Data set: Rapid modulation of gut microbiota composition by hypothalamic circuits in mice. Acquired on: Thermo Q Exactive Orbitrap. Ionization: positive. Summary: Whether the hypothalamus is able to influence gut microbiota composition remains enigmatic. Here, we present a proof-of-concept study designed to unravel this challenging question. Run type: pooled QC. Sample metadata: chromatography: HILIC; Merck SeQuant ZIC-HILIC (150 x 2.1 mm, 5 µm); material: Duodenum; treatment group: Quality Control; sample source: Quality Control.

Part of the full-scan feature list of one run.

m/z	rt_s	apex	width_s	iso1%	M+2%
137.046	1447	6.2e5	16	-	-
124.076	1447	7.5e4	45	-	-
108.057	1447	5.6e4	80	-	-
60.081	1450	2.6e5	90	-	-
166.123	1457	3.2e4	100	-	-
114.071	1457	3.1e4	35	-	-
83.080	1460	1.3e5	58	-	-
79.990	1463	4.8e5	35	-	-
94.053	1463	3.6e5	52	-	-
61.040	1466	2.8e5	32	-	-
76.039	1466	2.6e5	32	-	-
96.057	1466	4.4e4	68	-	-
84.057	1470	4.1e5	38	-	-
136.062	1479	3.3e5	19	-	-
76.039	1479	2.2e5	26	-	-
132.077	1479	1.9e5	13	-	-
82.053	1483	5.2e4	48	-	-
130.159	1489	1.4e6	29	-	-
94.053	1489	3.7e5	16	-	-
60.045	1489	1.6e5	13	-	-
83.040	1489	1.3e5	58	-	-
108.057	1489	6.3e4	42	-	-
82.048	1492	6.6e5	90	-	-
195.993	1492	3.8e4	186	-	-
132.102	1495	1.4e6	26	-	-
225.207	1495	1.1e5	74	-	-
79.990	1498	4.8e5	29	-	-
61.040	1498	2.5e5	45	-	-
81.042	1502	1.1e5	96	-	-
96.057	1505	3.7e4	45	-	-
60.045	1508	1.9e5	19	-	-
108.057	1508	4.8e4	16	-	-
130.159	1511	1.2e6	42	-	-
90.055	1511	1.0e6	61	-	-
88.076	1511	8.9e5	77	-	-
146.980	1511	7.4e5	569	-	-
137.046	1511	6.1e5	38	-	-
141.113	1511	4.1e5	35	-	-
94.053	1511	4.0e5	10	-	-
136.062	1511	3.4e5	26	-	-
82.053	1511	5.6e4	13	-	-
83.081	1515	1.3e5	48	-	-
82.053	1521	6.7e4	22	-	-
94.053	1524	4.1e5	16	-	-
108.057	1524	5.6e4	106	-	-
134.966	1527	2.8e4	205	-	-
84.057	1531	4.2e5	32	-	-
60.081	1531	2.4e5	74	-	-
60.045	1531	1.8e5	22	-	-
141.113	1534	3.8e5	26	-	-
95.063	1534	4.1e4	35	-	-
130.159	1543	1.1e6	35	-	-
136.062	1543	3.6e5	29	-	-
277.922	1543	8.7e4	131	-	-
83.063	1547	3.9e5	35	-	-
83.040	1547	1.5e5	58	-	-
81.025	1547	5.4e4	83	-	-
96.057	1547	5.1e4	42	-	-
137.046	1550	6.3e5	35	-	-
142.948	1550	7.9e4	205	-	-
114.070	1550	4.0e4	96	-	-
223.884	1550	3.0e4	99	-	-
142.939	1550	2.8e4	183	-	-
118.086	1553	1.0e6	16	-	-
82.048	1553	7.4e5	26	-	-
79.029	1553	5.8e5	463	-	-
79.990	1553	4.5e5	61	-	-
141.113	1553	3.8e5	71	-	-
192.944	1553	3.3e5	209	-	-
76.039	1553	2.4e5	96	-	-
60.045	1553	2.3e5	45	-	-
62.060	1553	1.9e5	48	-	-
354.336	1553	1.0e5	649	-	-
201.991	1553	8.2e4	305	-	-
81.048	1553	4.9e4	45	-	-
72.081	1556	3.5e5	96	-	-
136.062	1556	3.4e5	64	-	-
83.080	1556	1.6e5	26	-	-
96.057	1556	5.7e4	45	-	-
240.943	1563	6.6e4	276	-	-
82.053	1566	6.1e4	32	-	-
183.965	1566	2.9e4	212	-	-
148.993	1572	5.9e5	279	-	-
108.068	1572	4.8e5	167	-	-
94.053	1572	4.5e5	58	-	-
96.064	1572	3.9e5	29	-	-
208.918	1572	1.4e5	218	-	-
250.903	1572	6.9e4	186	-	-
250.972	1572	3.9e4	189	-	-
227.925	1572	3.4e4	189	-	-
114.062	1572	3.1e4	16	-	-
274.866	1572	2.7e4	180	-	-
348.310	1575	2.8e4	45	-	-
88.076	1582	6.4e5	19	-	-
83.080	1582	1.6e5	51	-	-
94.053	1585	5.0e5	29	-	-
79.990	1585	4.1e5	16	-	-
267.962	1585	4.9e4	189	-	-
218.981	1585	3.9e4	131	-	-
82.053	1588	5.7e4	13	-	-
96.064	1601	4.1e5	29	-	-
74.060	1601	2.9e5	77	-	-
60.081	1601	2.1e5	100	-	-
62.060	1601	1.7e5	48	-	-
266.877	1601	4.8e4	96	-	-
146.980	1604	8.3e5	145	-	-
88.076	1604	5.4e5	52	-	-
67.042	1604	4.1e5	45	-	-
165.925	1604	1.5e5	231	-	-
106.046	1604	1.2e5	781	-	-
293.896	1604	5.6e4	138	-	-
96.057	1604	5.4e4	26	-	-
257.934	1604	3.8e4	142	-	-
98.071	1604	3.2e4	32	-	-
157.006	1604	2.9e4	244	-	-
208.119	1604	2.8e4	312	-	-
107.967	1607	1.4e6	202	-	-
61.040	1607	2.7e5	77	-	-
181.899	1607	6.2e4	183	-	-
90.055	1611	9.1e5	51	-	-
137.046	1611	5.7e5	19	-	-
96.064	1611	4.1e5	13	-	-
83.058	1611	3.9e5	42	-	-
82.053	1611	7.6e4	19	-	-
81.025	1611	6.0e4	48	-	-
199.917	1611	5.3e4	26	-	-
167.922	1611	5.2e4	199	-	-
84.057	1614	4.9e5	90	-	-
83.081	1617	1.2e5	16	-	-
74.096	1624	1.3e6	13	-	-
130.159	1624	8.0e5	13	-	-
82.048	1627	8.2e5	13	-	-
123.055	1627	6.3e5	193	-	-
116.071	1630	7.9e5	61	-	-
108.068	1630	5.7e5	48	-	-
141.113	1630	3.1e5	100	-	-
81.065	1630	5.3e4	84	-	-
96.064	1633	4.0e5	10	-	-
76.039	1633	2.4e5	48	-	-
84.081	1636	7.3e5	52	-	-
108.068	1640	5.3e5	13	-	-
60.045	1640	3.4e5	68	-	-
83.080	1640	9.8e4	16	-	-
82.053	1640	6.8e4	16	-	-
90.055	1643	9.6e5	13	-	-
82.048	1643	8.3e5	19	-	-
247.847	1643	6.3e4	129	-	-
108.057	1643	4.9e4	29	-	-
83.081	1646	1.2e5	19	-	-
96.057	1646	5.8e4	23	-	-
84.057	1649	5.6e5	29	-	-
132.102	1653	1.4e6	23	-	-
107.967	1653	1.1e6	80	-	-
102.091	1653	7.8e5	151	-	-
83.081	1653	2.4e5	39	-	-
324.289	1653	3.8e4	55	-	-
250.177	1653	2.7e4	96	-	-
90.055	1656	9.2e5	19	-	-
108.068	1656	5.9e5	13	-	-
79.990	1656	4.3e5	13	-	-
180.990	1656	1.0e5	314	-	-
74.096	1669	1.2e6	29	-	-
116.071	1669	9.4e5	32	-	-
94.053	1669	5.7e5	77	-	-
96.064	1669	4.8e5	68	-	-
79.990	1669	3.8e5	19	-	-
62.060	1669	1.7e5	42	-	-
138.995	1669	9.9e4	337	-	-
141.958	1669	9.2e4	299	-	-
96.057	1669	6.1e4	19	-	-
109.022	1669	3.7e4	13	-	-
95.036	1669	2.9e4	225	-	-
108.068	1672	5.8e5	32	-	-
60.045	1672	5.0e5	39	-	-
67.042	1672	4.1e5	64	-	-
199.975	1672	3.4e5	298	-	-
215.979	1672	1.4e5	151	-	-
211.952	1672	6.3e4	164	-	-
189.888	1672	5.3e4	164	-	-
191.962	1672	4.6e4	173	-	-
114.062	1672	3.6e4	241	-	-
171.993	1672	3.4e4	42	-	-
83.075	1672	3.2e4	68	-	-
79.021	1672	3.1e4	138	-	-
328.915	1672	3.0e4	189	-	-
84.081	1675	1.4e6	35	-	-
249.844	1675	5.2e4	180	-	-
197.980	1678	2.9e4	177	-	-
300.289	1678	2.8e4	189	-	-
83.080	1682	2.5e5	25	-	-
180.022	1682	4.1e4	167	-	-
307.802	1682	3.0e4	106	-	-
84.057	1685	8.4e5	45	-	-
79.029	1685	6.3e5	119	-	-
137.046	1685	6.1e5	74	-	-
79.990	1685	3.9e5	26	-	-
136.062	1685	3.8e5	100	-	-
66.034	1685	2.5e5	39	-	-
241.002	1685	2.2e5	295	-	-
224.011	1685	2.1e5	366	-	-
